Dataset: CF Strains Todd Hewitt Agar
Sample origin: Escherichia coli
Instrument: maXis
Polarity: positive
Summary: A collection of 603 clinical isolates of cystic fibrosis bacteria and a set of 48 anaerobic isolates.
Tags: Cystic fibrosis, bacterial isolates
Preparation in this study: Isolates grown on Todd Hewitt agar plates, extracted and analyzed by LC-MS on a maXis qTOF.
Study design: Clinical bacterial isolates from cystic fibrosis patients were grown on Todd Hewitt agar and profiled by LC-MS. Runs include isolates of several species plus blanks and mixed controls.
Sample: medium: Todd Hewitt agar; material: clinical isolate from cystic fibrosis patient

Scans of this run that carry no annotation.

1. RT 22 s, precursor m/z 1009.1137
peak(88.1120, 387) | peak(89.1116, 68) | peak(103.1191, 51) | peak(364.3792, 43) | peak(641.0769, 42) | peak(717.9582, 44) | peak(920.9675, 49) | peak(922.0074, 999) | peak(923.0072, 121) | peak(924.0221, 46)

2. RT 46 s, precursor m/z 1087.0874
peak(166.0864, 122) | peak(171.0711, 42) | peak(188.0700, 51) | peak(703.1326, 43) | peak(907.6266, 40) | peak(922.0095, 999) | peak(923.0098, 132) | peak(924.0090, 106)

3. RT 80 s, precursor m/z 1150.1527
peak(156.1587, 90) | peak(158.0374, 126) | peak(227.1266, 73) | peak(229.1533, 999) | peak(230.1572, 203) | peak(547.3159, 69) | peak(592.2589, 69) | peak(666.1471, 90) | peak(975.0419, 88) | peak(1015.7953, 103)

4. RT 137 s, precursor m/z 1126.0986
peak(94.0037, 98) | peak(135.0606, 127) | peak(146.0572, 90) | peak(169.2143, 122) | peak(188.0701, 433) | peak(204.9735, 122) | peak(205.0969, 999) | peak(920.6265, 90) | peak(922.0137, 138) | peak(1085.8993, 114)

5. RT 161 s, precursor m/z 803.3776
peak(84.0804, 156) | peak(129.1048, 139) | peak(244.1276, 186) | peak(332.1414, 207) | peak(345.2130, 128) | peak(444.2433, 202) | peak(472.2354, 390) | peak(473.2422, 103) | peak(801.4079, 108) | peak(803.3727, 999)

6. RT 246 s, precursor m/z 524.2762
peak(171.1489, 389) | peak(199.1435, 153) | peak(229.1536, 999) | peak(230.1580, 162) | peak(245.1127, 207) | peak(376.6790, 199) | peak(377.1803, 139) | peak(425.2080, 585) | peak(425.7059, 527) | peak(441.7570, 206)

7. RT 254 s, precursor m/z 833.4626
peak(121.0837, 121) | peak(229.1575, 157) | peak(245.1084, 117) | peak(307.1647, 110) | peak(344.1889, 105) | peak(360.1903, 105) | peak(377.1775, 206) | peak(473.2751, 999) | peak(474.2785, 418) | peak(475.2729, 160)

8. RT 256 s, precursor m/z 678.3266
peak(183.1496, 270) | peak(213.1224, 739) | peak(229.1537, 999) | peak(428.1457, 193) | peak(454.1927, 220) | peak(474.2819, 198) | peak(475.2791, 611) | peak(476.2805, 432) | peak(477.2846, 287) | peak(675.3571, 191)

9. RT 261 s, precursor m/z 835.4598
peak(181.0944, 370) | peak(229.1543, 999) | peak(292.1299, 322) | peak(326.1936, 280) | peak(333.6909, 244) | peak(421.1680, 478) | peak(562.2034, 241) | peak(624.8804, 249) | peak(625.3795, 280) | peak(835.4590, 806)

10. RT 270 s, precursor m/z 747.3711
peak(116.0699, 345) | peak(217.1318, 275) | peak(229.1558, 496) | peak(233.1279, 999) | peak(261.1232, 716) | peak(279.1337, 298) | peak(360.1946, 298) | peak(376.1843, 569) | peak(469.2496, 365) | peak(604.3147, 315)

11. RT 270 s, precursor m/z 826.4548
peak(229.1577, 299) | peak(245.1157, 383) | peak(331.1588, 299) | peak(344.1779, 999) | peak(360.1966, 282) | peak(583.3141, 429) | peak(626.3348, 304) | peak(707.4142, 690) | peak(725.4108, 904) | peak(726.4137, 600)

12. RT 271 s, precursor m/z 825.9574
peak(344.1820, 999) | peak(345.1833, 364) | peak(360.1853, 289) | peak(583.3276, 206) | peak(626.3464, 244) | peak(707.4167, 237) | peak(708.4035, 283) | peak(725.4183, 887) | peak(725.4971, 239) | peak(726.4208, 481)

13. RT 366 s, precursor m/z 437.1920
peak(131.0865, 123) | peak(177.0530, 111) | peak(189.0607, 104) | peak(198.0933, 146) | peak(217.1215, 119) | peak(232.0482, 109) | peak(337.1897, 123) | peak(345.1871, 104) | peak(391.2531, 104) | peak(437.1919, 999)

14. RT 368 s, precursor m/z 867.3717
peak(437.1883, 54) | peak(453.1666, 999) | peak(454.1700, 385) | peak(455.1657, 142)

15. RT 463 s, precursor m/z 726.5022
peak(95.0842, 178) | peak(164.0098, 308) | peak(302.0332, 217) | peak(350.0165, 178) | peak(373.1824, 209) | peak(453.9313, 178) | peak(605.1241, 183) | peak(685.4304, 999) | peak(686.4401, 341) | peak(686.5037, 248)

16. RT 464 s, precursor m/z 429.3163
peak(93.0757, 214) | peak(95.0899, 156) | peak(98.9867, 212) | peak(124.0437, 140) | peak(164.9343, 294) | peak(191.0063, 149) | peak(271.1501, 149) | peak(315.1945, 144) | peak(325.3298, 176) | peak(429.3147, 999)

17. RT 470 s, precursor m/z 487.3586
peak(95.0841, 142) | peak(200.1326, 122) | peak(210.9649, 111) | peak(212.1388, 120) | peak(249.1624, 163) | peak(313.2144, 113) | peak(371.1574, 127) | peak(372.2382, 140) | peak(376.2840, 163) | peak(487.3605, 999)

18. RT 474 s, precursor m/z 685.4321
peak(169.7992, 80) | peak(242.2928, 70) | peak(255.0617, 75) | peak(438.8451, 75) | peak(496.2738, 73) | peak(530.9348, 69) | peak(551.3100, 71) | peak(562.1060, 86) | peak(613.2985, 76) | peak(685.4338, 999)

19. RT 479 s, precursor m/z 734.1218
peak(143.0820, 153) | peak(232.1330, 185) | peak(344.1630, 247) | peak(347.1696, 155) | peak(390.3690, 202) | peak(563.4963, 187) | peak(590.5154, 210) | peak(591.5317, 999) | peak(592.5351, 486) | peak(732.5616, 318)

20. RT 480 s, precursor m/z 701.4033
peak(216.9136, 125) | peak(256.0850, 144) | peak(282.1671, 121) | peak(282.2723, 123) | peak(313.2719, 186) | peak(383.2183, 121) | peak(454.2924, 121) | peak(563.4989, 999) | peak(563.5690, 127) | peak(564.4960, 191)

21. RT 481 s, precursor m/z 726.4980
peak(231.1618, 105) | peak(495.2672, 113) | peak(551.3387, 185) | peak(589.5118, 130) | peak(663.2819, 111) | peak(683.4513, 127) | peak(685.3603, 107) | peak(685.4321, 999) | peak(686.4307, 536) | peak(687.4473, 146)

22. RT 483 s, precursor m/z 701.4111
peak(95.0870, 234) | peak(109.0980, 144) | peak(239.2303, 150) | peak(295.2347, 146) | peak(313.2693, 166) | peak(402.2570, 146) | peak(459.1345, 139) | peak(563.4217, 135) | peak(563.5016, 999) | peak(564.4992, 290)

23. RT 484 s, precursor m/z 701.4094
peak(95.0861, 152) | peak(103.1211, 165) | peak(107.0890, 147) | peak(123.1200, 172) | peak(135.1345, 181) | peak(206.1305, 147) | peak(239.2355, 227) | peak(308.7761, 179) | peak(563.5002, 999) | peak(564.5024, 168)

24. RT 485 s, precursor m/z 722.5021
peak(109.1043, 144) | peak(175.0485, 160) | peak(188.9542, 178) | peak(357.1863, 155) | peak(520.9644, 142) | peak(578.5290, 268) | peak(607.3887, 214) | peak(685.4348, 999) | peak(686.4234, 216) | peak(720.3951, 135)

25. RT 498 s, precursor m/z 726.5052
peak(107.9672, 54) | peak(137.8589, 58) | peak(585.4796, 94) | peak(589.5043, 73) | peak(608.3823, 84) | peak(683.4504, 78) | peak(685.4337, 999) | peak(686.4393, 405) | peak(687.4409, 186) | peak(726.5026, 63)

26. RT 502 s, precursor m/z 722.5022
peak(378.3267, 82) | peak(495.2644, 120) | peak(551.3305, 96) | peak(577.5105, 79) | peak(607.3903, 205) | peak(608.4194, 100) | peak(683.1704, 80) | peak(683.4514, 93) | peak(685.4327, 999) | peak(686.4305, 251)

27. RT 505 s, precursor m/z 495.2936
peak(185.0839, 194) | peak(212.0000, 177) | peak(219.1684, 172) | peak(251.0898, 183) | peak(323.1538, 166) | peak(353.2640, 166) | peak(363.1686, 270) | peak(475.3113, 177) | peak(493.2755, 197) | peak(495.2932, 999)

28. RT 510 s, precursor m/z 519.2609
peak(199.1468, 71) | peak(216.0628, 77) | peak(237.1391, 69) | peak(275.1619, 92) | peak(307.1157, 110) | peak(345.2426, 75) | peak(363.1748, 88) | peak(505.9286, 71) | peak(516.3591, 80) | peak(519.2593, 999)

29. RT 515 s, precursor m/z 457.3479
peak(112.9540, 122) | peak(121.0158, 122) | peak(189.1207, 144) | peak(197.1653, 139) | peak(244.2475, 144) | peak(283.1494, 130) | peak(359.1346, 125) | peak(373.2549, 148) | peak(411.2775, 163) | peak(457.3491, 999)

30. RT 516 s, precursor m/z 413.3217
peak(151.1465, 87) | peak(153.0540, 71) | peak(163.2044, 74) | peak(172.9531, 92) | peak(312.2509, 83) | peak(325.3082, 81) | peak(345.2312, 78) | peak(350.1984, 71) | peak(377.2329, 69) | peak(413.3227, 999)

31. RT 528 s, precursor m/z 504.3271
peak(73.9770, 131) | peak(211.1207, 127) | peak(216.1181, 129) | peak(218.1158, 145) | peak(254.1439, 123) | peak(338.2198, 125) | peak(444.3023, 162) | peak(502.3262, 137) | peak(502.4376, 118) | peak(504.3276, 999)

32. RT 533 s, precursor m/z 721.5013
peak(265.2610, 191) | peak(495.2640, 191) | peak(551.3261, 577) | peak(577.5139, 696) | peak(578.5270, 513) | peak(607.3838, 472) | peak(608.3926, 201) | peak(609.4034, 209) | peak(663.4516, 414) | peak(685.4329, 999)

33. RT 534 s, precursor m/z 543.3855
peak(81.0692, 101) | peak(121.0947, 81) | peak(135.0051, 84) | peak(162.0637, 107) | peak(184.8865, 108) | peak(220.9849, 98) | peak(271.9955, 92) | peak(428.8908, 107) | peak(541.1755, 82) | peak(543.3832, 999)

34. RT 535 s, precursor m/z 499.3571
peak(121.0706, 118) | peak(175.0748, 93) | peak(177.1139, 87) | peak(218.1130, 106) | peak(252.1271, 105) | peak(288.2402, 83) | peak(335.2155, 189) | peak(337.2435, 86) | peak(350.1318, 95) | peak(499.3590, 999)

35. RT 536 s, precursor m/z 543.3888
peak(117.0686, 166) | peak(126.0958, 176) | peak(129.0529, 218) | peak(190.0679, 176) | peak(392.1070, 173) | peak(506.1159, 191) | peak(529.4791, 148) | peak(540.5258, 173) | peak(541.5362, 142) | peak(543.3843, 999)

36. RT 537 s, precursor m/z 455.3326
peak(138.0690, 115) | peak(140.0639, 85) | peak(163.0649, 99) | peak(176.0640, 99) | peak(233.1275, 87) | peak(391.1589, 107) | peak(413.2638, 78) | peak(415.3153, 87) | peak(453.3172, 78) | peak(455.3323, 999)

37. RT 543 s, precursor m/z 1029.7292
peak(365.1343, 344) | peak(367.2827, 999) | peak(368.2809, 251) | peak(369.2539, 146) | peak(369.2902, 187) | peak(578.5169, 146) | peak(685.4338, 753) | peak(686.4351, 283) | peak(687.4455, 176) | peak(862.4103, 178)

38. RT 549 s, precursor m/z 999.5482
peak(317.3370, 129) | peak(334.1703, 113) | peak(337.1045, 999) | peak(337.1933, 125) | peak(337.2255, 120) | peak(338.1057, 148) | peak(339.2489, 159) | peak(340.1419, 116) | peak(629.4375, 111) | peak(685.4304, 306)

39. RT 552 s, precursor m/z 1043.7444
peak(381.2969, 70) | peak(383.2718, 76) | peak(685.4344, 999) | peak(685.5721, 44) | peak(686.4352, 556) | peak(687.4437, 130)

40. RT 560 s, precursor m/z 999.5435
peak(175.1379, 118) | peak(318.9895, 151) | peak(337.1048, 999) | peak(337.2216, 142) | peak(338.1086, 133) | peak(339.2004, 131) | peak(340.3877, 129) | peak(506.9260, 116) | peak(638.4370, 118) | peak(685.4387, 138)

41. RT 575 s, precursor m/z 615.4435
peak(133.0879, 106) | peak(135.0121, 117) | peak(146.0939, 109) | peak(203.1276, 114) | peak(312.2983, 104) | peak(427.2785, 117) | peak(612.3979, 109) | peak(612.9293, 101) | peak(613.3655, 120) | peak(615.4440, 999)

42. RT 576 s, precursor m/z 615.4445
peak(191.0064, 73) | peak(232.0937, 97) | peak(247.2051, 72) | peak(254.0975, 84) | peak(377.2098, 75) | peak(405.3409, 87) | peak(469.3714, 78) | peak(501.4136, 86) | peak(613.3776, 73) | peak(615.4443, 999)

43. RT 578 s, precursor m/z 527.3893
peak(136.0790, 62) | peak(194.1152, 61) | peak(226.1508, 79) | peak(233.0971, 69) | peak(270.3095, 100) | peak(311.2858, 67) | peak(382.3664, 65) | peak(481.9441, 60) | peak(524.5957, 83) | peak(527.3894, 999)

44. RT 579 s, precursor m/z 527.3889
peak(99.1113, 43) | peak(140.0662, 39) | peak(142.9393, 47) | peak(173.8877, 48) | peak(183.0644, 39) | peak(210.1311, 43) | peak(245.9998, 41) | peak(275.0824, 40) | peak(525.2773, 39) | peak(527.3901, 999)

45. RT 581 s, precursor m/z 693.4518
peak(211.0939, 156) | peak(239.2436, 113) | peak(437.2122, 223) | peak(438.2152, 124) | peak(505.3550, 106) | peak(506.3517, 107) | peak(551.3334, 111) | peak(551.5013, 153) | peak(691.4474, 170) | peak(693.4540, 999)

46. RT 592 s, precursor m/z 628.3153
peak(242.2799, 57) | peak(265.2736, 47) | peak(309.1169, 40) | peak(441.2164, 84) | peak(497.2764, 999) | peak(498.2831, 239) | peak(499.2798, 143) | peak(628.3168, 105)

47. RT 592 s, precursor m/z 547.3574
peak(157.0831, 999) | peak(158.0889, 213) | peak(212.0576, 139) | peak(252.2279, 133) | peak(273.2195, 143) | peak(301.1393, 145) | peak(302.1503, 161) | peak(413.2641, 846) | peak(414.2687, 171) | peak(545.3865, 145)

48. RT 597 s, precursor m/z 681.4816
peak(439.2009, 225) | peak(495.2643, 975) | peak(496.2680, 216) | peak(551.3278, 937) | peak(552.3283, 471) | peak(553.3304, 265) | peak(607.3907, 999) | peak(608.3985, 343) | peak(663.4522, 463) | peak(664.4490, 371)

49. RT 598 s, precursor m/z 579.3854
peak(153.0934, 141) | peak(175.1326, 157) | peak(211.0977, 145) | peak(213.0780, 148) | peak(242.2789, 159) | peak(467.2564, 254) | peak(517.3451, 139) | peak(521.2864, 145) | peak(577.3760, 311) | peak(579.3839, 999)

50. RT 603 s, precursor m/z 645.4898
peak(81.0746, 116) | peak(87.0501, 100) | peak(139.1175, 86) | peak(184.0810, 86) | peak(281.1428, 120) | peak(538.3214, 97) | peak(587.3856, 155) | peak(590.3784, 110) | peak(599.5281, 108) | peak(645.4922, 999)

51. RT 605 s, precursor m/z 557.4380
peak(96.9190, 61) | peak(100.1094, 67) | peak(105.0683, 63) | peak(131.0729, 57) | peak(363.2457, 66) | peak(387.1434, 58) | peak(554.3630, 64) | peak(555.8318, 61) | peak(555.9349, 68) | peak(557.4390, 999)

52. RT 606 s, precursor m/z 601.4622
peak(132.9855, 110) | peak(176.0652, 107) | peak(198.9673, 107) | peak(220.8668, 94) | peak(297.2466, 102) | peak(313.3271, 94) | peak(409.2647, 91) | peak(578.1876, 111) | peak(598.8942, 218) | peak(601.4614, 999)

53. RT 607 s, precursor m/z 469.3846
peak(88.0770, 50) | peak(110.1178, 38) | peak(234.0026, 38) | peak(311.0882, 63) | peak(321.6616, 38) | peak(355.0742, 37) | peak(426.9308, 43) | peak(435.3457, 40) | peak(462.9291, 39) | peak(469.3871, 999)

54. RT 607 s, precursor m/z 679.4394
peak(131.1025, 244) | peak(237.0738, 275) | peak(239.0912, 461) | peak(495.2611, 303) | peak(551.3238, 566) | peak(607.3848, 311) | peak(608.3894, 258) | peak(663.4452, 401) | peak(677.4066, 581) | peak(679.4412, 999)

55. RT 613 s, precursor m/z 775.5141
peak(117.0870, 207) | peak(219.1801, 203) | peak(334.1618, 245) | peak(352.1760, 198) | peak(708.4569, 296) | peak(709.4528, 194) | peak(714.4842, 377) | peak(773.4816, 294) | peak(773.5845, 475) | peak(775.5194, 999)

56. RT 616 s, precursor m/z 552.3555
peak(125.0955, 153) | peak(133.0822, 140) | peak(214.1065, 140) | peak(232.0998, 131) | peak(370.2198, 133) | peak(411.3466, 148) | peak(449.9503, 135) | peak(495.6612, 144) | peak(550.6277, 999) | peak(552.3584, 857)

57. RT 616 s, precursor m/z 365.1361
peak(89.1155, 760) | peak(90.9773, 656) | peak(97.1109, 686) | peak(121.0641, 805) | peak(166.1613, 850) | peak(184.1646, 656) | peak(203.0512, 671) | peak(243.1059, 999) | peak(325.1329, 537) | peak(333.0123, 895)

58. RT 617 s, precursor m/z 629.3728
peak(113.0958, 157) | peak(151.0735, 154) | peak(164.0744, 169) | peak(217.0810, 159) | peak(242.2885, 154) | peak(356.0640, 211) | peak(361.2519, 154) | peak(432.2431, 184) | peak(627.4300, 259) | peak(629.3748, 999)

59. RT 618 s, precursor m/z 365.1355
peak(105.0683, 610) | peak(125.1023, 452) | peak(163.1133, 536) | peak(165.9897, 484) | peak(183.1870, 589) | peak(184.1693, 999) | peak(184.8863, 641) | peak(199.9613, 526) | peak(202.1770, 505) | peak(304.2173, 620)

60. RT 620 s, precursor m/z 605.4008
peak(225.0724, 357) | peak(233.1885, 207) | peak(353.2675, 214) | peak(490.3097, 309) | peak(491.3214, 185) | peak(493.2742, 184) | peak(545.3738, 171) | peak(602.4427, 999) | peak(603.4365, 398) | peak(605.4005, 639)

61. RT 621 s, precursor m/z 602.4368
peak(207.0639, 113) | peak(225.0717, 184) | peak(378.1923, 104) | peak(401.3008, 98) | peak(488.2993, 96) | peak(490.3116, 322) | peak(491.3164, 218) | peak(537.1274, 102) | peak(600.4206, 374) | peak(602.4381, 999)

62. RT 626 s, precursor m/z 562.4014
peak(267.2722, 422) | peak(281.2942, 482) | peak(282.2780, 327) | peak(299.3066, 511) | peak(310.3114, 999) | peak(363.1721, 614) | peak(457.2781, 330) | peak(475.2952, 346) | peak(559.3758, 465) | peak(559.5185, 336)

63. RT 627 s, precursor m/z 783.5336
peak(87.0437, 269) | peak(132.0990, 271) | peak(145.0861, 335) | peak(200.1237, 999) | peak(203.1285, 344) | peak(229.1365, 294) | peak(267.1810, 199) | peak(286.8614, 192) | peak(768.3792, 194) | peak(780.5114, 251)

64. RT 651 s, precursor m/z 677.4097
peak(181.9619, 149) | peak(185.8899, 251) | peak(193.0866, 171) | peak(205.9453, 186) | peak(265.0249, 171) | peak(282.2108, 194) | peak(471.3638, 181) | peak(645.4238, 189) | peak(675.4658, 216) | peak(677.4060, 999)

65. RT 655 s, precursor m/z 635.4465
peak(80.9458, 72) | peak(149.1323, 75) | peak(283.2604, 77) | peak(309.1432, 77) | peak(521.3035, 116) | peak(522.3186, 89) | peak(523.3258, 89) | peak(524.3325, 109) | peak(633.4326, 440) | peak(635.4466, 999)

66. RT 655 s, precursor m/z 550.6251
peak(132.9825, 117) | peak(172.0291, 128) | peak(203.1220, 210) | peak(210.1160, 121) | peak(232.1695, 121) | peak(357.1429, 172) | peak(365.1729, 115) | peak(520.4155, 123) | peak(547.4279, 172) | peak(550.6269, 999)

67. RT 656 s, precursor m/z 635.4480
peak(122.0965, 75) | peak(171.0293, 80) | peak(211.0863, 78) | peak(521.3260, 105) | peak(523.3188, 95) | peak(524.3502, 75) | peak(571.2820, 81) | peak(633.4320, 422) | peak(633.5661, 140) | peak(635.4465, 999)

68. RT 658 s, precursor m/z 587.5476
peak(101.0983, 81) | peak(140.9712, 109) | peak(256.9606, 78) | peak(388.2431, 75) | peak(444.7701, 84) | peak(522.7171, 96) | peak(576.3677, 81) | peak(585.4766, 93) | peak(585.5770, 87) | peak(587.5471, 999)

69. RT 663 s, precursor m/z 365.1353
peak(91.0533, 652) | peak(176.0708, 888) | peak(184.1649, 638) | peak(184.8967, 749) | peak(186.1829, 749) | peak(252.1181, 666) | peak(305.1476, 721) | peak(308.2146, 763) | peak(362.0953, 694) | peak(362.3904, 999)

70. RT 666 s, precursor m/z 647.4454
peak(115.0820, 144) | peak(165.0536, 192) | peak(211.0590, 280) | peak(220.1377, 146) | peak(286.1465, 358) | peak(304.1693, 144) | peak(587.4305, 144) | peak(644.5021, 164) | peak(645.4818, 142) | peak(647.4435, 999)

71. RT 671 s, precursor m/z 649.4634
peak(139.0749, 163) | peak(213.0762, 163) | peak(345.2207, 74) | peak(477.3220, 81) | peak(535.3178, 94) | peak(537.3412, 80) | peak(538.3436, 177) | peak(647.4432, 420) | peak(647.5594, 97) | peak(649.4615, 999)

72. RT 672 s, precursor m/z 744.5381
peak(116.0514, 144) | peak(193.1114, 150) | peak(194.1266, 137) | peak(302.9981, 144) | peak(378.2150, 144) | peak(633.4218, 204) | peak(685.6259, 169) | peak(712.2390, 183) | peak(742.5270, 248) | peak(744.5388, 999)

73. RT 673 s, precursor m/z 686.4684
peak(120.9652, 392) | peak(164.0087, 999) | peak(164.0285, 310) | peak(523.4691, 474) | peak(524.4746, 356) | peak(545.4471, 269) | peak(546.4615, 244) | peak(592.9753, 180) | peak(643.4352, 203) | peak(683.4294, 354)

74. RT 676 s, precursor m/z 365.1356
peak(139.0892, 522) | peak(162.0473, 613) | peak(166.1586, 590) | peak(184.8909, 999) | peak(184.9747, 681) | peak(253.1192, 647) | peak(298.3168, 613) | peak(305.1295, 568) | peak(324.3449, 590) | peak(363.1577, 636)

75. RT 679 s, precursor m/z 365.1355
peak(71.9041, 779) | peak(105.0786, 865) | peak(146.0076, 536) | peak(193.2413, 755) | peak(197.0207, 560) | peak(239.0105, 707) | peak(324.0981, 682) | peak(363.1900, 560) | peak(363.3218, 999) | peak(365.1349, 548)

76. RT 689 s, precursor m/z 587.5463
peak(158.9641, 155) | peak(173.1602, 142) | peak(216.9189, 160) | peak(277.1378, 135) | peak(312.3044, 204) | peak(314.2748, 140) | peak(329.1604, 166) | peak(367.1362, 153) | peak(521.0831, 140) | peak(587.5435, 999)

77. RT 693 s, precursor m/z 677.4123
peak(133.0836, 184) | peak(134.1152, 184) | peak(231.9880, 170) | peak(255.1544, 152) | peak(277.1741, 175) | peak(551.3122, 156) | peak(574.8661, 216) | peak(674.5527, 200) | peak(675.4987, 152) | peak(677.4130, 999)

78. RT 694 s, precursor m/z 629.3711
peak(139.0659, 114) | peak(159.0813, 119) | peak(270.9671, 107) | peak(333.2156, 99) | peak(353.3271, 122) | peak(497.2843, 110) | peak(561.4938, 102) | peak(620.1066, 105) | peak(627.5743, 121) | peak(629.3781, 999)

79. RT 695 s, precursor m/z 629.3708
peak(158.9651, 52) | peak(326.9744, 40) | peak(378.2882, 38) | peak(440.1955, 35) | peak(610.0292, 36) | peak(611.0558, 39) | peak(614.3428, 36) | peak(627.3550, 50) | peak(627.7335, 40) | peak(629.3735, 999)

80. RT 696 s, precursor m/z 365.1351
peak(119.9185, 854) | peak(124.9866, 753) | peak(163.0523, 999) | peak(173.0370, 811) | peak(184.1700, 507) | peak(204.0581, 739) | peak(226.9498, 608) | peak(290.1233, 565) | peak(303.1675, 941) | peak(324.3162, 507)

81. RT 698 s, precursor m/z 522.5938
peak(132.9849, 135) | peak(158.9736, 141) | peak(184.8896, 156) | peak(320.3441, 129) | peak(330.1781, 116) | peak(357.1566, 122) | peak(387.2426, 143) | peak(429.0931, 118) | peak(520.5883, 116) | peak(522.5978, 999)

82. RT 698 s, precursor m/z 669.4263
peak(118.0926, 184) | peak(175.0329, 214) | peak(283.2595, 179) | peak(467.2094, 433) | peak(511.5785, 190) | peak(625.3600, 190) | peak(629.3708, 999) | peak(630.3740, 604) | peak(631.3634, 244) | peak(666.6450, 181)

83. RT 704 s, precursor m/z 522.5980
peak(160.0383, 171) | peak(163.0094, 178) | peak(176.0655, 159) | peak(177.0522, 145) | peak(179.1866, 169) | peak(275.1987, 171) | peak(484.3661, 147) | peak(501.8286, 190) | peak(520.5434, 150) | peak(522.5936, 999)

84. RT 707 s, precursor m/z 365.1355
peak(105.9955, 484) | peak(116.1027, 726) | peak(230.0752, 893) | peak(258.2307, 999) | peak(263.2027, 863) | peak(324.3270, 757) | peak(349.3290, 394) | peak(362.2159, 969)

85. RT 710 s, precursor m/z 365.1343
peak(90.9773, 595) | peak(158.9635, 850) | peak(161.0178, 468) | peak(184.1707, 648) | peak(270.2117, 670) | peak(282.9157, 393) | peak(337.3725, 553) | peak(343.2253, 489) | peak(349.3270, 510) | peak(363.1965, 999)

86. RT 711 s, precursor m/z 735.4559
peak(163.1109, 196) | peak(261.1300, 185) | peak(269.2456, 164) | peak(301.2154, 178) | peak(510.9947, 172) | peak(534.5191, 162) | peak(592.5433, 191) | peak(663.5031, 172) | peak(733.5465, 223) | peak(735.4506, 999)

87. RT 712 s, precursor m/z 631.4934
peak(418.2473, 156) | peak(459.1052, 154) | peak(474.3134, 220) | peak(475.3159, 244) | peak(477.1082, 145) | peak(530.3720, 999) | peak(531.3809, 167) | peak(586.4370, 676) | peak(586.9449, 167) | peak(587.4402, 167)

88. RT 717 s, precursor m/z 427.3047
peak(184.8883, 298) | peak(219.0830, 112) | peak(226.9574, 119) | peak(243.0749, 181) | peak(324.3555, 131) | peak(358.1487, 189) | peak(425.2846, 164) | peak(425.3551, 140) | peak(425.4446, 137) | peak(427.3010, 999)

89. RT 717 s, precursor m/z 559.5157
peak(174.9485, 230) | peak(195.9866, 216) | peak(215.1345, 230) | peak(279.7081, 220) | peak(284.8147, 233) | peak(296.9656, 213) | peak(311.2894, 213) | peak(557.4421, 501) | peak(557.4911, 419) | peak(559.5147, 999)

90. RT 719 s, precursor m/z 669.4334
peak(87.0447, 148) | peak(179.1304, 171) | peak(209.1212, 171) | peak(226.9454, 265) | peak(311.2946, 258) | peak(320.2336, 153) | peak(447.9792, 157) | peak(533.3151, 166) | peak(586.4463, 424) | peak(669.4382, 999)

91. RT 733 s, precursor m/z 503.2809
peak(105.0724, 170) | peak(158.9684, 142) | peak(165.9307, 149) | peak(274.1868, 159) | peak(365.2679, 157) | peak(457.2777, 209) | peak(458.2759, 155) | peak(459.2905, 138) | peak(501.3288, 140) | peak(503.2793, 999)

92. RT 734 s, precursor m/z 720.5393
peak(87.0464, 118) | peak(117.0894, 122) | peak(159.1414, 111) | peak(226.9487, 201) | peak(418.2491, 115) | peak(496.3697, 111) | peak(578.5319, 110) | peak(608.4140, 236) | peak(681.0266, 110) | peak(720.5394, 999)

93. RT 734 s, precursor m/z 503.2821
peak(162.0485, 208) | peak(176.0653, 203) | peak(183.1759, 175) | peak(216.9258, 194) | peak(299.1795, 175) | peak(371.1577, 189) | peak(457.2772, 235) | peak(501.3690, 265) | peak(501.4411, 354) | peak(503.2800, 999)

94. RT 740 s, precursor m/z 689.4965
peak(138.9512, 136) | peak(158.9636, 142) | peak(164.0049, 184) | peak(523.4745, 159) | peak(549.4872, 197) | peak(577.3711, 182) | peak(644.4244, 220) | peak(686.4558, 161) | peak(687.5562, 191) | peak(689.4946, 999)

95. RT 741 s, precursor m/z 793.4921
peak(196.1260, 107) | peak(251.0050, 124) | peak(261.1493, 114) | peak(302.1441, 159) | peak(522.9179, 128) | peak(604.9978, 118) | peak(618.4251, 169) | peak(671.5358, 107) | peak(790.5606, 138) | peak(793.4995, 999)

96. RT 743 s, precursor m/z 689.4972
peak(99.0738, 133) | peak(196.1119, 144) | peak(232.1513, 148) | peak(296.9897, 135) | peak(549.4966, 135) | peak(577.3698, 249) | peak(627.2007, 144) | peak(686.4318, 216) | peak(686.4875, 196) | peak(689.4960, 999)

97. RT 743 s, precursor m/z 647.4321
peak(117.0893, 149) | peak(242.9231, 235) | peak(243.9459, 268) | peak(325.1544, 158) | peak(400.2621, 153) | peak(429.2788, 181) | peak(495.3427, 153) | peak(645.4919, 283) | peak(645.5588, 174) | peak(647.4326, 999)

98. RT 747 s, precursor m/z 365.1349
peak(90.9774, 999) | peak(95.0842, 521) | peak(162.0006, 444) | peak(164.0387, 521) | peak(183.1813, 435) | peak(218.1044, 504) | peak(226.9529, 632) | peak(264.1324, 615) | peak(363.2003, 512) | peak(365.1368, 495)

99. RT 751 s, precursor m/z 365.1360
peak(90.9732, 999) | peak(96.0792, 240) | peak(158.9634, 244) | peak(162.0511, 181) | peak(166.1561, 194) | peak(172.1099, 267) | peak(184.1780, 230) | peak(319.1316, 217) | peak(338.3955, 253) | peak(349.3028, 240)

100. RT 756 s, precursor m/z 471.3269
peak(130.1640, 170) | peak(158.9633, 166) | peak(184.8855, 151) | peak(216.9167, 135) | peak(226.2165, 140) | peak(256.1486, 125) | peak(369.3518, 128) | peak(427.2578, 147) | peak(469.3802, 246) | peak(471.3293, 999)
